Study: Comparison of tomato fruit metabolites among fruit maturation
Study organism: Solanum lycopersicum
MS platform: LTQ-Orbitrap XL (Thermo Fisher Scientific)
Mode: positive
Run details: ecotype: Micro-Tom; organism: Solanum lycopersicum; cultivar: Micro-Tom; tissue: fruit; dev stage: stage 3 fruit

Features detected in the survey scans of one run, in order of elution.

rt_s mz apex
1245 641.550 1.1e5
1245 644.283 1.0e5
1245 488.169 9.8e4
1245 641.801 8.9e4
1245 755.430 8.6e4
1245 472.244 7.8e4
1245 198.837 7.7e4
1245 141.513 6.8e4
1245 421.134 6.5e4
1245 189.757 6.4e4
1245 578.148 6.2e4
1245 198.834 6.1e4
1245 277.092 6.0e4
1245 834.407 5.9e4
1245 189.721 5.9e4
1245 123.173 5.7e4
1245 1271.472 5.4e4
1245 538.218 5.3e4
1245 317.778 5.2e4
1245 659.293 4.9e4
1245 198.089 4.9e4
1245 702.329 4.1e4
1245 198.080 3.9e4
1245 457.141 3.6e4
1247 645.545 2.3e5
1247 238.071 1.6e5
1247 814.497 1.4e5
1247 578.288 1.3e5
1247 189.735 1.3e5
1247 866.716 9.8e4
1247 578.342 9.6e4
1247 189.760 8.2e4
1247 578.276 8.1e4
1247 189.729 8.1e4
1247 189.718 7.0e4
1247 198.853 7.0e4
1247 189.749 6.9e4
1247 578.175 6.8e4
1247 189.724 6.6e4
1247 189.704 6.6e4
1247 652.386 6.6e4
1247 189.755 6.3e4
1247 793.724 6.3e4
1247 189.763 5.9e4
1247 189.766 5.8e4
1247 355.160 5.8e4
1247 860.724 5.7e4
1247 189.769 5.5e4
1247 189.771 5.4e4
1247 189.781 5.3e4
1247 189.709 5.3e4
1247 189.702 5.1e4
1247 189.775 4.9e4
1247 189.778 4.7e4
1247 189.698 4.5e4
1247 661.265 4.2e4
1247 189.693 4.1e4
1248 856.062 2.4e5
1248 431.530 1.8e5
1248 327.348 1.6e5
1248 814.511 1.1e5
1248 189.740 1.1e5
1248 1271.279 1.1e5
1248 474.182 8.7e4
1248 189.727 8.3e4
1248 862.062 8.0e4
1248 271.081 6.6e4
1248 644.377 6.5e4
1248 1270.493 6.3e4
1248 581.236 5.5e4
1248 876.060 4.8e4
1248 189.773 4.4e4
1248 457.136 4.3e4
1250 654.785 2.2e5
1250 644.302 2.1e5
1250 853.751 2.0e5
1250 646.046 8.4e4
1250 667.792 7.6e4
1250 644.259 6.3e4
1250 814.399 6.1e4
1250 133.050 5.2e4
1250 432.198 4.8e4
1250 203.866 4.4e4
1250 327.355 4.3e4
1250 578.037 4.2e4
1250 737.818 3.6e4
1251 1161.581 3.1e5
1251 576.389 2.7e5
1251 670.788 2.0e5
1251 644.353 1.6e5
1251 273.076 1.6e5
1251 685.769 1.5e5
1251 647.786 1.5e5
1251 645.796 1.5e5
1251 869.734 1.4e5
1251 620.211 1.3e5
1251 861.381 1.3e5
1251 442.848 1.2e5
1251 198.842 1.1e5
1251 525.286 9.7e4
